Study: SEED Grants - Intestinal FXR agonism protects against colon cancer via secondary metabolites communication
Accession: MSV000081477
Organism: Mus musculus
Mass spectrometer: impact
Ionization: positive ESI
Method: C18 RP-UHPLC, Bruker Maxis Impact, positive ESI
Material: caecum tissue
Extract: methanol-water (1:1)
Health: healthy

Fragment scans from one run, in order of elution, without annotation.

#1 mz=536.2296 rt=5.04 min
mz,intensity
536.228,961
264.064,231
263.061,999
262.051,86
249.154,88
226.116,109
225.114,130
184.104,90
183.104,521
182.092,74

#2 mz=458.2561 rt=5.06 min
mz,intensity
184.106,135
183.103,999
182.096,116
179.094,23

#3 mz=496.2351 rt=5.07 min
mz,intensity
212.137,64
211.134,999
210.128,269
197.119,229
196.112,70

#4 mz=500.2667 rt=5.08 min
mz,intensity
500.265,58
212.138,195
211.135,999
211.097,35
210.127,116
198.122,39
197.118,302
196.112,30
183.105,28

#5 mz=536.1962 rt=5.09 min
mz,intensity
265.056,22
264.063,80
263.060,508
262.054,46
184.106,144
183.103,999
182.096,118

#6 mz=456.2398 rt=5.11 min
mz,intensity
184.106,141
183.103,999
182.096,109

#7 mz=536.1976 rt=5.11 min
mz,intensity
265.055,26
264.062,47
263.061,439
262.054,36
184.106,113
183.103,999
182.097,107

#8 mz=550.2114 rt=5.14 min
mz,intensity
279.076,66
278.078,124
277.076,999
276.069,99
213.113,41
197.113,44
196.110,445
195.104,353
194.097,29
183.108,28

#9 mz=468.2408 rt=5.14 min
mz,intensity
468.237,77
274.145,90
271.205,45
199.097,353
198.090,102
197.115,37
196.108,141
195.103,999
194.098,116
183.104,43

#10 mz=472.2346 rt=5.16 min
mz,intensity
275.149,37
274.144,248
200.102,130
199.098,999
198.092,95
197.120,43
183.103,152
171.103,35
164.070,83
146.061,102

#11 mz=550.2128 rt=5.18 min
mz,intensity
278.082,137
277.121,153
277.074,999
276.071,122
233.152,44
197.116,115
196.112,280
195.103,455
183.102,87
177.075,38

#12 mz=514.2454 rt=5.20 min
mz,intensity
512.308,41
466.258,35
226.117,123
225.114,999
224.106,100
211.141,37
197.115,47
185.087,36
184.088,263
183.102,52

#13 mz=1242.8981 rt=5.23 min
mz,intensity
818.588,206
817.585,549
431.277,145
427.326,225
426.322,999
391.284,176
374.277,243
373.274,988
356.267,108
355.264,459

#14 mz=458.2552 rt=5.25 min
mz,intensity
184.106,137
183.103,999
182.097,101
179.093,22

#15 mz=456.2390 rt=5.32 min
mz,intensity
184.106,131
183.103,999
182.096,109

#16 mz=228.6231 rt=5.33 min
mz,intensity
199.074,231
184.105,193
183.103,999
182.095,181
181.088,113
180.082,82
174.057,94
167.081,60
166.075,368
147.043,64

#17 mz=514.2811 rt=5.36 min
mz,intensity
514.280,999
500.259,44
499.257,126
228.132,197
227.129,880
226.122,131
225.112,94
214.118,135
213.113,734
212.106,171

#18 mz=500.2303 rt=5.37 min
mz,intensity
498.322,79
456.282,127
257.134,60
227.129,145
212.102,177
211.133,381
211.097,999
210.090,203
197.118,285
183.099,66

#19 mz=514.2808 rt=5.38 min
mz,intensity
514.280,513
499.258,87
228.134,93
227.129,513
226.119,216
225.113,999
214.117,101
213.113,468
212.107,93
183.102,294

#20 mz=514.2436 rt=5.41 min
mz,intensity
497.274,45
257.139,30
226.116,131
225.113,999
224.106,71
211.134,176
197.118,26
184.087,70
183.103,307
182.097,30

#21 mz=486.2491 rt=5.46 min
mz,intensity
274.142,106
214.116,147
213.113,999
212.106,103
199.095,20
198.089,93
185.119,32
164.069,26
146.059,69

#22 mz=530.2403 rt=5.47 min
mz,intensity
275.146,213
274.143,921
258.104,210
257.103,999
256.133,151
215.091,579
187.100,162
164.071,157
148.076,153
146.060,261

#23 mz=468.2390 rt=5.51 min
mz,intensity
198.122,112
197.118,999
196.112,126
183.103,82
182.094,21

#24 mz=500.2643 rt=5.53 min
mz,intensity
500.265,455
387.166,62
374.196,133
227.091,77
212.139,202
211.134,842
210.127,52
198.124,189
197.118,999
196.113,82

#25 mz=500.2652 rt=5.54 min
mz,intensity
500.264,417
374.195,242
227.092,125
212.139,253
211.134,999
210.127,125
199.098,87
198.124,145
197.119,924
196.110,118

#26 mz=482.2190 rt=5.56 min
mz,intensity
212.136,77
212.100,123
211.129,64
211.097,999
210.091,72
198.121,76
197.117,85
193.084,23
184.089,67
183.103,160

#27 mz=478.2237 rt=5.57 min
mz,intensity
478.220,294
475.300,24
212.139,102
211.133,574
211.096,205
210.130,59
210.092,106
198.121,106
197.119,999
196.113,105

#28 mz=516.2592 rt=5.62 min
mz,intensity
242.111,151
241.108,999
240.101,116
212.137,66
211.135,317
200.100,84
199.099,488
197.118,145
196.112,45
179.091,51

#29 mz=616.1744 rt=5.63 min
mz,intensity
616.174,999
614.396,65
572.286,69
558.163,209
557.159,457
511.252,83
413.238,63
394.277,59
211.135,60
183.107,82

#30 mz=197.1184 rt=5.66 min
mz,intensity
197.118,999
182.095,375
180.078,61
168.091,64
166.072,54
165.069,108
159.033,53
156.092,57
155.083,253
97.066,60

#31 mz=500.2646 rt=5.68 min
mz,intensity
500.263,175
274.142,65
228.132,167
227.128,999
226.123,86
213.109,37
212.106,291
211.099,26
146.059,22

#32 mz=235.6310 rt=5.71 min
mz,intensity
198.122,71
197.118,334
196.112,39
184.105,165
183.103,999
182.096,139
181.087,70
166.076,60
163.064,53
146.060,39

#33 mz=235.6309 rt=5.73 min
mz,intensity
198.123,81
197.118,402
196.112,87
184.106,131
183.103,999
182.096,185
181.088,47
169.088,45
166.076,58
163.061,69

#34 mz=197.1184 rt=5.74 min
mz,intensity
197.118,999
195.102,125
183.096,147
182.094,710
181.087,393
167.081,77
166.075,237
156.089,112
155.085,490
154.078,185

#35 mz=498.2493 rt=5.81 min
mz,intensity
226.117,139
225.113,999
224.108,87
184.087,120
183.103,385
182.096,43

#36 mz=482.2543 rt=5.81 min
mz,intensity
482.254,539
467.232,53
276.176,33
212.138,172
211.134,999
211.097,77
210.128,119
198.121,113
197.118,931
196.112,151

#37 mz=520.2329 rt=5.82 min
mz,intensity
520.232,999
518.345,52
453.296,44
230.080,45
226.119,102
225.110,80
198.120,149
197.119,695
196.114,59
173.129,47

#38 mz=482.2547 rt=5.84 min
mz,intensity
482.254,470
467.233,37
277.184,36
212.137,179
211.134,999
211.097,34
210.128,130
198.121,110
197.118,914
196.111,171

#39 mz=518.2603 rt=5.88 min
mz,intensity
516.350,25
213.146,21
212.136,132
211.135,180
198.121,91
197.118,999
196.113,98
183.108,37
182.095,22

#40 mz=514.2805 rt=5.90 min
mz,intensity
511.305,63
223.095,34
212.135,188
211.134,999
210.126,107
199.097,58
198.122,45
198.093,35
197.118,183
196.113,100

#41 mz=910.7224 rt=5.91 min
mz,intensity
910.726,999
544.274,101
231.118,103
215.139,108
211.135,96
143.117,102
136.073,169
129.103,198
120.081,124
110.067,86

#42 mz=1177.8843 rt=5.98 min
mz,intensity
786.596,59
785.591,122
767.582,25
376.293,39
375.289,159
359.286,31
358.282,241
357.279,999
339.268,62

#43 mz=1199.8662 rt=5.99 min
mz,intensity
809.580,25
808.578,105
807.573,198
434.297,66
433.292,254
417.288,35
416.285,244
415.281,999
413.266,49

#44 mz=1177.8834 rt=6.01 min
mz,intensity
786.592,49
785.593,72
376.290,38
375.289,129
359.286,37
358.283,225
357.278,999
340.274,29
339.268,52

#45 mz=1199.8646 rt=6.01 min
mz,intensity
808.593,37
807.575,153
439.354,27
434.298,50
433.290,255
417.287,34
416.286,211
415.283,999
413.268,72

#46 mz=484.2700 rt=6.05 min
mz,intensity
484.270,700
470.250,26
469.246,87
466.259,26
212.138,248
211.134,999
210.128,148
198.121,227
197.118,856
196.112,196

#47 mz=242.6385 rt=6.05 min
mz,intensity
211.133,99
198.121,166
197.118,999
196.112,148
183.103,24
182.095,55
181.086,22
164.069,20
163.063,42
162.055,36

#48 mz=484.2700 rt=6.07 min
mz,intensity
484.270,482
469.247,63
212.138,203
211.134,999
210.127,119
198.122,200
197.118,928
196.112,181

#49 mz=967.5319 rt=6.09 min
mz,intensity
485.274,244
484.272,999
483.252,68
212.137,123
211.134,579
210.127,157
201.124,65
197.115,79
165.137,63
136.074,61

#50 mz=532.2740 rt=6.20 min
mz,intensity
532.269,48
530.378,36
529.369,47
440.278,91
241.106,39
212.137,283
211.134,999
210.127,92
198.126,52
197.117,292

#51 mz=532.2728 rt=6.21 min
mz,intensity
529.367,34
441.286,64
440.279,111
365.190,38
212.138,108
211.134,999
210.129,60
198.119,36
197.119,270
196.112,51

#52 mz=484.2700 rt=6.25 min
mz,intensity
484.267,444
482.332,141
482.245,103
249.214,109
235.166,106
211.134,789
198.121,154
197.119,999
196.113,121
104.107,185

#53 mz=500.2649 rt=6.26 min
mz,intensity
289.164,21
288.160,159
256.133,54
214.116,117
213.113,999
212.107,100
198.089,67
197.117,20
178.086,47
146.060,74

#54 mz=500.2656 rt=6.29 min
mz,intensity
288.159,121
256.133,35
214.117,141
213.113,999
212.107,95
198.092,64
197.120,22
185.119,23
178.085,26
146.060,75

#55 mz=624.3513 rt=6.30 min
mz,intensity
622.029,999
558.016,43
540.005,136
477.988,56
475.992,30
455.986,29
393.969,28
331.954,24

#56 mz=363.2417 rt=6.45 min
mz,intensity
212.140,200
211.135,853
210.126,79
203.093,65
198.120,153
197.119,999
196.113,88
170.096,44
143.085,72
100.113,95

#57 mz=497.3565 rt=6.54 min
mz,intensity
497.358,343
478.332,55
314.278,41
313.273,42
258.112,39
201.163,24
185.074,49
184.073,999
124.999,34
104.108,108

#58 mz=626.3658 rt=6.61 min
mz,intensity
624.033,284
623.031,717
535.318,92
534.319,374
390.276,177
310.310,145
293.302,173
292.299,999
286.069,290
207.004,177

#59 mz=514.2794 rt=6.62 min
mz,intensity
514.280,201
289.162,27
288.157,98
228.132,141
227.129,999
226.122,104
213.109,57
212.106,258
211.099,52
146.061,27

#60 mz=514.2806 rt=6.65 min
mz,intensity
514.280,174
511.235,32
289.164,33
288.159,100
228.132,153
227.129,999
226.122,98
213.111,51
212.105,230
211.099,57

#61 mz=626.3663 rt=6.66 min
mz,intensity
624.031,311
623.030,999
541.012,101
534.321,198
390.272,78
311.313,60
310.310,118
293.305,63
292.299,491
286.068,240

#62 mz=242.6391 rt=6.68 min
mz,intensity
198.120,138
197.118,996
196.108,133
188.077,107
184.106,264
183.102,999
182.097,493
181.086,199
166.078,83
156.047,95

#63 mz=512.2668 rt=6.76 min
mz,intensity
226.117,96
225.115,999
224.108,128
213.140,68
211.097,179
210.092,97
197.117,116
185.089,88
184.091,294
183.082,53

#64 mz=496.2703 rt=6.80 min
mz,intensity
496.271,151
212.136,136
211.133,999
210.128,121
198.120,56
197.118,335
196.112,73

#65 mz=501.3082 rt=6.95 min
mz,intensity
501.307,215
212.138,182
211.134,999
210.127,92
198.123,122
197.118,584
196.113,89

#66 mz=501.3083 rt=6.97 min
mz,intensity
501.306,236
486.276,27
212.138,148
211.134,999
210.128,68
198.122,160
197.118,893
196.113,97
194.115,24
189.165,25

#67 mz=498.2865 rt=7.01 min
mz,intensity
498.286,238
225.150,37
212.137,210
211.134,851
210.129,62
199.127,24
198.123,106
197.118,999
196.111,96
183.106,23

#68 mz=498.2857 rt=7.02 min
mz,intensity
498.286,273
483.261,25
212.137,208
211.134,999
210.127,76
198.121,100
197.118,634
196.112,57

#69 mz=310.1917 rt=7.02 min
mz,intensity
251.117,205
246.149,213
237.103,194
212.139,223
211.134,999
198.122,176
197.118,917
196.113,106
137.059,94
120.082,94

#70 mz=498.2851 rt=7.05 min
mz,intensity
498.285,371
483.261,25
212.137,170
211.134,999
210.127,65
198.122,73
197.118,488
196.112,45

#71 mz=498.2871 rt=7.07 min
mz,intensity
498.286,654
483.262,85
466.259,39
225.150,41
212.137,540
211.135,999
210.127,309
198.122,257
197.119,832
196.112,219

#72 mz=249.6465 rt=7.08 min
mz,intensity
212.140,32
211.133,110
210.127,23
198.121,152
197.118,999
196.112,123
183.104,31
182.095,42
177.077,31
146.060,25

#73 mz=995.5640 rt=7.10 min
mz,intensity
500.290,54
499.289,290
498.286,908
497.279,103
212.137,145
211.134,999
210.127,121

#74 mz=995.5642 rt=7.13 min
mz,intensity
500.293,57
499.287,305
498.285,993
497.281,103
212.137,135
211.134,999
210.128,141

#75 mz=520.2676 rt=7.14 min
mz,intensity
520.269,688
479.314,98
287.149,30
267.230,30
215.137,51
212.140,124
211.133,999
210.126,70
197.117,52
151.077,30

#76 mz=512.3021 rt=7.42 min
mz,intensity
512.302,304
497.276,20
239.163,44
225.151,25
212.137,148
211.134,999
210.128,77
198.119,30
197.118,323
196.110,51

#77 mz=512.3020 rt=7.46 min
mz,intensity
512.303,221
479.853,29
479.343,50
239.166,43
212.140,170
211.134,999
210.129,106
198.122,67
197.118,370
196.111,39

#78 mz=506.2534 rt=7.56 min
mz,intensity
465.326,42
250.116,63
249.113,333
185.093,30
129.052,43
121.066,150
119.049,123
111.045,58
106.073,50
105.071,999

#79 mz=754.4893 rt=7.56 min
mz,intensity
736.485,72
466.361,107
465.357,416
448.350,379
447.346,999
446.337,192
186.122,98
185.117,457
184.109,98
183.105,180

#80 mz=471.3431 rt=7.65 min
mz,intensity
471.341,999
322.277,174
321.276,487
203.180,102
197.116,170
191.178,79
184.107,122
183.100,204
140.886,95
119.088,77

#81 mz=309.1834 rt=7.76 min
mz,intensity
266.137,89
265.134,681
264.126,67
250.109,55
212.138,221
211.134,999
210.127,125
198.121,201
197.118,993
196.111,249

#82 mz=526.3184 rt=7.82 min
mz,intensity
526.317,210
485.276,65
484.270,177
483.265,33
253.179,42
212.139,165
211.134,999
210.127,116
198.118,44
197.117,319

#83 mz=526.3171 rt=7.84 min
mz,intensity
526.320,214
485.273,42
484.268,85
469.238,63
212.133,78
211.134,999
210.131,146
197.119,232
196.108,60
114.059,40

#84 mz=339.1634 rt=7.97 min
mz,intensity
337.203,327
203.023,417
199.025,336
191.002,512
189.005,999
176.985,339
174.990,596
170.995,370
169.018,325
140.984,431

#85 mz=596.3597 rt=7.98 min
mz,intensity
596.358,364
355.217,90
338.202,41
337.204,392
319.196,87
212.138,281
211.134,999
210.129,74
197.118,325
196.114,71

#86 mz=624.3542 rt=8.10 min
mz,intensity
622.030,999
558.017,42
540.007,125
477.989,42
475.994,36
455.990,24
415.976,24
393.970,33
212.137,59
211.134,366

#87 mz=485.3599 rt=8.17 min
mz,intensity
485.359,999
464.353,77
409.349,113
368.794,77
215.180,114
198.126,70
197.114,133
196.116,86
184.097,89
132.046,88

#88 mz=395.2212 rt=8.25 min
mz,intensity
203.022,251
199.026,215
189.006,852
185.010,237
177.004,323
174.992,999
173.012,225
170.995,324
156.979,205
148.961,247

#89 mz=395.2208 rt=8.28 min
mz,intensity
203.022,375
191.002,337
189.008,768
185.009,349
177.002,341
174.991,999
170.996,526
167.038,331
158.995,658
148.961,354

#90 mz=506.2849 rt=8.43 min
mz,intensity
503.374,25
497.273,22
496.267,142
212.138,142
211.135,999
210.127,209
198.121,67
197.119,260
196.106,41

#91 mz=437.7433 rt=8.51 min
mz,intensity
380.148,24
345.174,76
317.179,32
237.113,31
236.100,99
235.098,498
212.137,171
211.135,999
210.128,57
207.104,43

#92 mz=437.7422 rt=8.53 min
mz,intensity
380.150,23
236.101,95
235.098,425
234.092,33
212.138,117
211.134,999
210.128,68

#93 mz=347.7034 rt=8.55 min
mz,intensity
340.189,40
313.167,29
254.141,27
212.138,112
211.134,599
210.129,173
198.123,123
197.119,999
196.111,302
182.095,23

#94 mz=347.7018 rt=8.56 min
mz,intensity
339.144,35
328.192,24
312.167,23
212.139,99
211.135,535
210.128,190
198.120,189
197.119,999
196.114,312
194.098,26

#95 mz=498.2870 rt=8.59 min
mz,intensity
498.282,70
438.259,86
417.740,44
336.211,91
335.211,298
212.137,94
211.135,999
211.096,44
210.129,129
197.112,65

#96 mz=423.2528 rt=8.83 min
mz,intensity
203.016,299
199.024,240
195.070,228
189.007,999
185.012,235
177.001,397
174.991,981
173.010,371
170.993,211
116.983,217

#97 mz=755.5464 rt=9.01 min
mz,intensity
737.491,421
621.435,473
619.401,416
563.366,580
505.337,502
503.318,375
447.292,567
389.251,999
175.132,468
157.126,377

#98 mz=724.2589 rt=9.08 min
mz,intensity
687.228,23
686.236,105
685.231,484
684.237,373
683.233,999
669.199,22
667.206,61
627.172,27
415.106,25

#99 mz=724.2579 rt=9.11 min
mz,intensity
722.451,74
695.539,53
685.236,456
684.235,215
683.239,999
627.181,81
278.210,59
239.088,56
216.925,51
197.121,113

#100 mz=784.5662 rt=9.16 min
mz,intensity
737.509,490
621.420,642
563.384,458
505.336,853
447.290,789
390.254,376
331.197,370
233.171,586
211.137,430
175.133,999

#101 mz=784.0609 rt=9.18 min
mz,intensity
679.469,642
621.416,507
563.378,601
505.340,711
447.292,999
331.209,478
233.176,615
186.124,737
175.133,574
117.089,709

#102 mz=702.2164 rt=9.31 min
mz,intensity
429.090,231
359.027,497
357.073,234
356.073,379
355.072,999
300.062,256
299.062,888
297.085,230
285.007,352
223.064,698

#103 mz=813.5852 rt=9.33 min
mz,intensity
795.542,378
738.506,390
679.460,645
621.417,608
563.379,766
505.343,960
447.291,542
389.248,485
331.214,379
175.133,999

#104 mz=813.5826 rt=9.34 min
mz,intensity
795.550,439
737.502,493
679.455,655
622.429,465
621.410,429
505.335,539
447.294,999
390.259,393
389.249,441
175.133,428

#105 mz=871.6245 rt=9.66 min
mz,intensity
795.550,690
621.419,746
563.378,999
505.337,952
447.294,790
389.250,444
233.176,743
175.134,414
157.123,461
117.093,867

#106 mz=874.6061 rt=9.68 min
mz,intensity
874.607,999
853.579,136
737.506,208
679.463,136
621.420,157
563.380,252
447.294,321
389.258,177
313.196,177
175.134,132

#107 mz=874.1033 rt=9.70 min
mz,intensity
874.107,999
853.579,105
737.501,169
679.461,216
621.420,191
564.380,97
563.374,102
505.337,107
447.297,290
389.253,112

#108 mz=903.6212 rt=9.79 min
mz,intensity
903.629,999
795.539,102
737.501,200
679.457,192
621.417,283
506.342,126
505.336,197
448.296,121
389.250,145
157.122,109

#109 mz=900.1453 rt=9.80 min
mz,intensity
795.542,666
738.507,590
737.504,617
679.456,783
621.415,734
563.372,839
447.295,712
233.179,999
175.131,671
157.123,782

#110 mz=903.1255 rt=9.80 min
mz,intensity
903.125,999
795.543,123
737.512,98
680.459,111
679.464,174
621.425,118
563.377,207
505.338,121
447.295,183
389.251,142

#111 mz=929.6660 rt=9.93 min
mz,intensity
738.502,360
737.498,517
679.464,501
622.433,438
621.423,635
563.380,527
505.335,619
447.294,822
291.217,648
175.132,999

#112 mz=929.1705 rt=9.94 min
mz,intensity
853.569,542
795.544,558
621.427,681
563.378,670
505.336,550
447.297,460
389.256,581
175.132,999
117.090,434
115.076,452

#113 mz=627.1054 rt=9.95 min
mz,intensity
624.036,734
621.426,843
563.376,874
525.356,383
506.335,361
505.337,849
447.297,968
389.253,999
175.132,604
117.092,372

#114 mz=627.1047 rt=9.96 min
mz,intensity
621.423,999
563.377,561
561.364,336
506.339,231
505.341,383
447.296,931
389.251,559
331.210,300
313.198,451
175.132,281

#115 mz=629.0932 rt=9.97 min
mz,intensity
629.095,999
622.423,82
621.421,119
563.381,136
506.345,87
505.337,100
447.291,100
409.275,102
389.250,91
313.201,89

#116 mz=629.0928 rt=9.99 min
mz,intensity
629.096,999
621.420,111
505.331,218
448.301,125
447.296,192
389.256,127
380.752,122
380.247,162
371.238,111
117.091,141

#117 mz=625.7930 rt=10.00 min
mz,intensity
624.040,179
623.036,999
622.424,96
622.032,352
621.419,181
563.371,174
541.011,168
505.333,136
447.294,122
389.251,154

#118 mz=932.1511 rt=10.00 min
mz,intensity
932.147,999
911.639,84
795.550,102
737.507,191
679.462,77
621.416,75
447.294,76
389.254,80
233.176,92
175.136,123
